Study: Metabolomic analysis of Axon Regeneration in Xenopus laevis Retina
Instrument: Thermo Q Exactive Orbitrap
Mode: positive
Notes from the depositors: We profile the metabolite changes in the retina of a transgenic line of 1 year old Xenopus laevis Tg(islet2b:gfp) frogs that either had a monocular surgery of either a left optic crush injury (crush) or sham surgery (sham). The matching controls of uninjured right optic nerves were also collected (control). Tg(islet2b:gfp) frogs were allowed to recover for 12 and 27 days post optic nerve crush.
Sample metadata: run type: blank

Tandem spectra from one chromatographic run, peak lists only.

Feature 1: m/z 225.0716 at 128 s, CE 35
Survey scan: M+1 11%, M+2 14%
# over 50%
119.0190, 142.0347, 165.0507, 184.0452
# 15 to 50%
101.0086, 124.0242, 160.0452, 161.0293, 179.0397, 202.0556, 225.0716
# 4 to 15%
137.0293, 183.0612, 184.0814, 206.0772
# up to 4%
82.9981, 143.0185, 166.0541

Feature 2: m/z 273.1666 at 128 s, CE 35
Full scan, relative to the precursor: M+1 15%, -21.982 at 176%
# over 50%
273.1667
# up to 4%
91.8633

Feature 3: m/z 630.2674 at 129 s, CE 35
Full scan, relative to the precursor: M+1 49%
# over 50%
74.0970, 279.0928
# 4 to 15%
219.0567
# up to 4%
91.8644

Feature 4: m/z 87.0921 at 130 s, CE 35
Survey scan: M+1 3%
# over 50%
87.0921
# 15 to 50%
63.0340, 70.0658

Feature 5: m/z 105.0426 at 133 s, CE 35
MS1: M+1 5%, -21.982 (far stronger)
# over 50%
64.0165
# 15 to 50%
51.0424, 64.0189, 84.9091, 91.8628, 105.0451
# 4 to 15%
54.0696, 54.9440

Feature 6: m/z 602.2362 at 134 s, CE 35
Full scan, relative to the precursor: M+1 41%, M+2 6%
# over 50%
279.0928
# 4 to 15%
219.0567
# up to 4%
201.0462

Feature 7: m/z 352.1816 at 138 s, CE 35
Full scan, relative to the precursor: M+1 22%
# over 50%
74.0970, 279.0928
# 4 to 15%
201.0460, 219.0566

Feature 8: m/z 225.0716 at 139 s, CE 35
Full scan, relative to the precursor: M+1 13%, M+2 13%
# over 50%
119.0190, 142.0347, 165.0507, 184.0452
# 15 to 50%
124.0243, 137.0293, 160.0453, 161.0293, 179.0398, 202.0557, 225.0716
# 4 to 15%
101.0086, 183.0612, 184.0815, 206.0771
# up to 4%
82.9985, 143.0187, 166.0540

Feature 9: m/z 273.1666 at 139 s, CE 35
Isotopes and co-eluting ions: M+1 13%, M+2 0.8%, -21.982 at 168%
# over 50%
273.1667
# up to 4%
91.8616

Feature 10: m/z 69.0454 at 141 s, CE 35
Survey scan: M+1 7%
# over 50%
69.0454

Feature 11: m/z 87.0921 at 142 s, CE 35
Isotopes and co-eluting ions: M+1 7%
# over 50%
87.0921
# 15 to 50%
70.0656, 71.9466, 74.0971, 80.8881
# 4 to 15%
69.0205, 72.9806

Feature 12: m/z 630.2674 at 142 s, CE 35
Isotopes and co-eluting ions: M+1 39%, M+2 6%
# over 50%
74.0970, 279.0927
# 4 to 15%
219.0566
# up to 4%
201.0459

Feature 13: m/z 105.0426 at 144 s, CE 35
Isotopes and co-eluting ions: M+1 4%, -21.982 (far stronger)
# over 50%
64.0164
# 15 to 50%
64.0188, 91.8636
# 4 to 15%
61.9366, 66.0566, 70.9224, 81.8879, 94.0739

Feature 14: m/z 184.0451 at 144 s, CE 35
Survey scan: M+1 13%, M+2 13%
# over 50%
119.9878, 137.9979, 143.0035, 161.0139
# 15 to 50%
91.8613
# 4 to 15%
61.9438, 65.9396, 72.0591, 94.0869, 101.9775, 158.8333, 159.1245

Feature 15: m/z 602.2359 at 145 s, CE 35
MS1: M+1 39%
# over 50%
279.0927
# 4 to 15%
219.0566
# up to 4%
201.0459

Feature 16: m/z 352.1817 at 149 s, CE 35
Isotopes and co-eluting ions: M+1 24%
# over 50%
74.0970, 279.0927
# 15 to 50%
219.0566
# 4 to 15%
201.0460

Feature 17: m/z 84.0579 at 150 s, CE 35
# over 50%
54.9703, 59.0498, 61.0291, 81.0776

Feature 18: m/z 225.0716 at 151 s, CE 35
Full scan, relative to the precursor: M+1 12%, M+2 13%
# over 50%
119.0190, 142.0347, 165.0507, 184.0452
# 15 to 50%
101.0086, 124.0243, 160.0453, 161.0293, 179.0398, 202.0557, 225.0716
# 4 to 15%
137.0293, 183.0612, 206.0771
# up to 4%
82.9981, 143.0186, 166.0540, 184.0816

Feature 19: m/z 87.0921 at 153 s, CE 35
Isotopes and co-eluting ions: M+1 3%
# over 50%
87.0921
# 15 to 50%
54.9720, 70.0657, 79.8783

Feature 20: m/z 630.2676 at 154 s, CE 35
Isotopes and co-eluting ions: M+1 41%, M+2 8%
# over 50%
74.0970, 279.0927
# 4 to 15%
219.0566
# up to 4%
201.0459

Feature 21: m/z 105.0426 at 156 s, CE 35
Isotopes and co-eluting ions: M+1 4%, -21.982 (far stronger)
# over 50%
64.0165
# 15 to 50%
64.0189, 105.0451
# 4 to 15%
54.9597, 58.9039, 62.0643, 62.9423, 91.8629

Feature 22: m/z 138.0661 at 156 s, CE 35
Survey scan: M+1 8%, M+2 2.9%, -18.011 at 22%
# over 50%
56.0139, 91.8631, 97.0398, 120.0809
# 15 to 50%
54.0738, 54.9165, 117.9887, 138.0661

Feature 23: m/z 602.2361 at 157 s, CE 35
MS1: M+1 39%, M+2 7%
# over 50%
279.0927
# 4 to 15%
219.0566

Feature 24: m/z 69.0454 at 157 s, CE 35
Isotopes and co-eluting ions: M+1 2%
# over 50%
69.0454

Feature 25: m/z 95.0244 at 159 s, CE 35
# over 50%
54.0346
# 4 to 15%
53.9982

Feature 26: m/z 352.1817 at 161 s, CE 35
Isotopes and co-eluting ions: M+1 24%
# over 50%
74.0970, 279.0927
# 4 to 15%
219.0566
# up to 4%
201.0459

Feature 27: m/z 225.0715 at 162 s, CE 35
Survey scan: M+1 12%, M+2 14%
# over 50%
119.0190, 142.0347, 165.0507, 184.0452
# 15 to 50%
124.0242, 137.0293, 160.0453, 161.0292, 179.0397, 202.0557, 225.0716
# 4 to 15%
101.0086, 183.0612, 184.0815, 206.0772
# up to 4%
82.9981, 143.0187, 166.0541

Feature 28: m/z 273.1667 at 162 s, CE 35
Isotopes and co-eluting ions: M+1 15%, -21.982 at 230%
# over 50%
273.1666
# up to 4%
91.8635

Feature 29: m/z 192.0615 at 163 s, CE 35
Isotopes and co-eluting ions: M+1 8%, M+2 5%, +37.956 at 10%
# over 50%
128.0192, 151.0351
# 15 to 50%
100.0246, 110.0088, 119.0492
# 4 to 15%
68.9828, 82.0143, 86.9931, 105.0034, 118.0350, 123.0404, 146.0295, 169.0455, 170.0658, 192.0613
# up to 4%
91.8624, 162.8397, 164.0671

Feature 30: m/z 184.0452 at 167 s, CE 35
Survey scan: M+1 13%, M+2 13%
# over 50%
119.9878, 137.9981, 143.0034, 161.0142
# 15 to 50%
60.9513, 101.9774
# 4 to 15%
54.9879, 75.8787, 80.0322, 91.8628, 93.9684, 93.9856

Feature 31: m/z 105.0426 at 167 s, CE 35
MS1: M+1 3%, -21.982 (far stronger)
# over 50%
64.0164
# 15 to 50%
54.9766, 61.0849, 61.9376, 62.0506, 64.0189, 74.9674, 81.0491, 91.8615, 105.0449
# 4 to 15%
52.9261, 66.9105

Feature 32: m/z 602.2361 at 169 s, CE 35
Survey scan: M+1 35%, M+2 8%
# over 50%
279.0927
# 4 to 15%
219.0566

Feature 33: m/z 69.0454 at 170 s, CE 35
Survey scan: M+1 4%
# over 50%
69.0453

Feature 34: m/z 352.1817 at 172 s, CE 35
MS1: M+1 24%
# over 50%
74.0970, 279.0927
# 4 to 15%
219.0566
# up to 4%
201.0460

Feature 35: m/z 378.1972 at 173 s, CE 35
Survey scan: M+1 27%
# over 50%
279.0927
# 15 to 50%
219.0567
# 4 to 15%
100.1123, 201.0459
# up to 4%
74.0970

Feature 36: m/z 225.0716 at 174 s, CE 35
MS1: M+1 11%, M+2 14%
# over 50%
119.0190, 142.0347, 165.0507
# 15 to 50%
101.0086, 124.0243, 137.0293, 160.0452, 161.0293, 179.0397, 184.0452, 202.0557, 225.0716
# 4 to 15%
183.0612, 206.0771
# up to 4%
82.9981, 143.0185, 166.0542, 184.0815

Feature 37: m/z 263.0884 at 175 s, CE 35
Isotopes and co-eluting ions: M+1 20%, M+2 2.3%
# over 50%
263.0884
# 4 to 15%
154.0775, 186.0495
# up to 4%
91.8620, 98.9756, 109.0108, 116.9860, 134.9962, 140.0018, 158.0124, 181.0282, 185.0416, 196.1926, 217.0773, 218.0806

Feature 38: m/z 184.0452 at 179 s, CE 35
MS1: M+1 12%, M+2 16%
# over 50%
119.9879, 137.9981, 143.0035, 161.0141
# 15 to 50%
60.9510
# 4 to 15%
74.0970, 101.9773, 107.8461, 140.0707, 151.1441, 159.0607

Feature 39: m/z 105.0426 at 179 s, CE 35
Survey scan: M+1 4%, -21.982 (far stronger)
# over 50%
64.0164
# 15 to 50%
64.0188, 91.8625
# 4 to 15%
59.0069

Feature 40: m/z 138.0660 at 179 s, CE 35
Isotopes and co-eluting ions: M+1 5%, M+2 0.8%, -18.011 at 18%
# over 50%
91.8617, 97.0763
# 15 to 50%
62.0647, 71.9291, 97.0400, 98.9104, 104.1209

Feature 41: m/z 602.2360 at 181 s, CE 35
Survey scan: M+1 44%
# over 50%
279.0927
# 4 to 15%
219.0566
# up to 4%
201.0459

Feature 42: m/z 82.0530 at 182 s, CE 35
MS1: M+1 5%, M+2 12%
# over 50%
53.9982, 55.0015, 55.0379, 82.0530
# 15 to 50%
54.0345
# 4 to 15%
60.8938, 61.9189

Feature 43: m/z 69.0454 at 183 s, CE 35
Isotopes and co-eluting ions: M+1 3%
# over 50%
69.0453

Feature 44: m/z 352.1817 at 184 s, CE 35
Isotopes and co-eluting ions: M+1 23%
# over 50%
74.0970, 279.0928
# 4 to 15%
219.0566

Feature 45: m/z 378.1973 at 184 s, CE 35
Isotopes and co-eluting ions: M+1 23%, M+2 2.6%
# over 50%
279.0928
# 15 to 50%
219.0566
# 4 to 15%
100.1124, 201.0461

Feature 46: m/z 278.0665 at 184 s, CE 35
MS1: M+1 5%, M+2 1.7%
# over 50%
154.0775, 186.0496, 278.0665
# 15 to 50%
53.0393, 109.0108, 185.0417, 219.0567
# 4 to 15%
77.0392, 81.0340, 95.0495, 103.0756, 153.0697, 155.0810, 184.0337, 187.0534, 216.0059, 217.0141, 260.0652

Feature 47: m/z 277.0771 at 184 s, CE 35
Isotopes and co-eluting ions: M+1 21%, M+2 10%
# over 50%
277.0772
# 15 to 50%
217.0409
# up to 4%
61.9714, 72.9594, 93.9010, 127.1242, 138.0038, 154.0771, 158.7972, 171.1379, 181.9480, 184.2056, 186.0492, 199.0304, 217.0909, 252.1973, 259.0582

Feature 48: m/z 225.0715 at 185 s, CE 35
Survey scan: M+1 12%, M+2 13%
# over 50%
119.0190, 142.0347, 165.0506
# 15 to 50%
101.0086, 124.0242, 137.0293, 160.0452, 161.0292, 179.0397, 184.0451, 202.0556, 225.0716
# 4 to 15%
183.0612
# up to 4%
143.0186, 166.0542, 184.0815, 206.0770

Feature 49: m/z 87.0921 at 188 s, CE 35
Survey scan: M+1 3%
# over 50%
87.0922
# 15 to 50%
70.0658
# up to 4%
54.0646

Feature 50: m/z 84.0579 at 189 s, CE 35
# over 50%
59.0498, 74.0969, 84.0580
# 15 to 50%
51.9116, 56.0502, 62.0466, 64.0516, 69.0339, 78.0221, 81.0179

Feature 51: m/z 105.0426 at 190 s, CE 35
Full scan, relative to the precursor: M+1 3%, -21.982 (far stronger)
# over 50%
64.0165, 64.0188
# 15 to 50%
50.9035, 62.0398, 91.8626, 94.1245

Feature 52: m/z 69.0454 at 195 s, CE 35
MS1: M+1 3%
# over 50%
69.0454

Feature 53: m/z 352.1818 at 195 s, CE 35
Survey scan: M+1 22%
# over 50%
74.0970, 279.0928
# 4 to 15%
219.0566
# up to 4%
201.0461

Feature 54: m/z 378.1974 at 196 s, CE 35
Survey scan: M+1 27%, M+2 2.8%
# over 50%
279.0928
# 15 to 50%
219.0567
# 4 to 15%
100.1124
# up to 4%
201.0460

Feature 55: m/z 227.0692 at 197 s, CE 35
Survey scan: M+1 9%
# over 50%
121.0165, 144.0323, 167.0482
# 15 to 50%
103.0061, 126.0218, 139.0269, 162.0429, 163.0269, 181.0372, 186.0426, 204.0531, 227.0687
# 4 to 15%
143.0358, 185.0585, 186.0793
# up to 4%
119.0190, 142.0348, 166.0516

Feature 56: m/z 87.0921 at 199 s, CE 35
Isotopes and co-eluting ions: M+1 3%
# over 50%
87.0922
# 15 to 50%
70.0658
# up to 4%
51.4726, 51.7959, 63.3254, 66.2585, 70.7103, 78.9852

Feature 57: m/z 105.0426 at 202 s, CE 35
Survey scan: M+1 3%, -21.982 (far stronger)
# over 50%
64.0164, 91.8622
# 15 to 50%
64.0188, 105.0450
# 4 to 15%
54.0227

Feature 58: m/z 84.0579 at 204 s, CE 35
# over 50%
84.0578
# 15 to 50%
52.9531, 59.0498, 62.0113, 72.9094, 81.0671

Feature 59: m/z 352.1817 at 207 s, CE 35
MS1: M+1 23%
# over 50%
74.0970, 279.0927
# 15 to 50%
219.0565
# 4 to 15%
201.0460

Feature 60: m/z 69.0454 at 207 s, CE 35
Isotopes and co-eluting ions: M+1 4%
# over 50%
69.0453

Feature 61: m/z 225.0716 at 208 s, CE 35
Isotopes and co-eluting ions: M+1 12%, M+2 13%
# over 50%
119.0190, 142.0347, 165.0506
# 15 to 50%
101.0086, 124.0242, 137.0293, 160.0452, 161.0292, 179.0397, 184.0451, 202.0556, 225.0716
# 4 to 15%
183.0612, 206.0771
# up to 4%
166.0541, 184.0815

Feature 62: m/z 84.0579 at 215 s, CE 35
# over 50%
84.0579
# 15 to 50%
51.4617, 56.3781, 57.1434, 69.5475, 70.4485, 70.5850, 70.6027

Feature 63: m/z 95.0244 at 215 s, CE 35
# over 50%
54.0346
# 4 to 15%
53.9982

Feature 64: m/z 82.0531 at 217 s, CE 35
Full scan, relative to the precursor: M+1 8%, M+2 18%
# over 50%
55.0379, 82.0530
# 15 to 50%
53.9981, 54.0345, 55.0015
# 4 to 15%
59.0467, 73.0197

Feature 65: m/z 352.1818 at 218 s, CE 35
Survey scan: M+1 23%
# over 50%
74.0970, 279.0927
# 4 to 15%
219.0565
# up to 4%
201.0460

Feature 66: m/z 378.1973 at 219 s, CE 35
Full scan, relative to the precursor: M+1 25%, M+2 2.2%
# over 50%
279.0927
# 4 to 15%
100.1124, 219.0566

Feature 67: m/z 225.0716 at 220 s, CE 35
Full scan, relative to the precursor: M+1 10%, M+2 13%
# over 50%
119.0190, 142.0347, 165.0507
# 15 to 50%
101.0086, 124.0242, 137.0293, 160.0453, 161.0293, 179.0397, 184.0452, 202.0556, 225.0716
# 4 to 15%
183.0612, 184.0815
# up to 4%
143.0186, 206.0770

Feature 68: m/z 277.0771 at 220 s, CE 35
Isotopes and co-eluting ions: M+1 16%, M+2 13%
# over 50%
277.0771
# 15 to 50%
217.0409
# 4 to 15%
199.0305
# up to 4%
52.9823, 54.9320, 54.9738, 55.0572, 59.0498, 62.0457, 62.0590, 70.9911, 81.0623, 93.9629, 157.1743, 171.1371, 212.9534, 247.7841, 248.2405

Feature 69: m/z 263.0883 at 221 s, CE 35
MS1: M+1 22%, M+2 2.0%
# over 50%
263.0884
# 15 to 50%
154.0775, 186.0495
# 4 to 15%
98.9756, 116.9862, 140.0016, 158.0123, 181.0280, 185.0416
# up to 4%
91.8611, 91.8636, 109.0107, 134.9965, 152.0622, 176.0220, 184.0341, 217.0774, 218.0811

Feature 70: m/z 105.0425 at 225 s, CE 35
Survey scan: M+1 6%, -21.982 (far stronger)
# over 50%
64.0165
# 15 to 50%
64.0189, 65.9069, 91.8638

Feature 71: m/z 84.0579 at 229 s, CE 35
# over 50%
53.0029, 53.9754, 57.0705, 59.0498, 61.0291
# 15 to 50%
50.9952

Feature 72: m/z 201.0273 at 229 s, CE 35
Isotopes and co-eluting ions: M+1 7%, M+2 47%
# over 50%
142.0347, 165.0506
# 15 to 50%
119.0190, 160.0452
# 4 to 15%
101.0087, 117.9904, 124.0244, 137.0293, 183.0615
# up to 4%
72.0339, 82.9983, 91.8625, 94.0113, 141.0064, 159.0170, 160.7984, 184.0815

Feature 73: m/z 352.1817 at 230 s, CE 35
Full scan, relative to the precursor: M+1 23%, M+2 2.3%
# over 50%
74.0970, 279.0927
# 15 to 50%
219.0566
# up to 4%
201.0459

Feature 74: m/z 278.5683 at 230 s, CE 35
# over 50%
219.0565
# 15 to 50%
201.0459
# 4 to 15%
154.0775, 186.0496, 242.0722
# up to 4%
185.0416
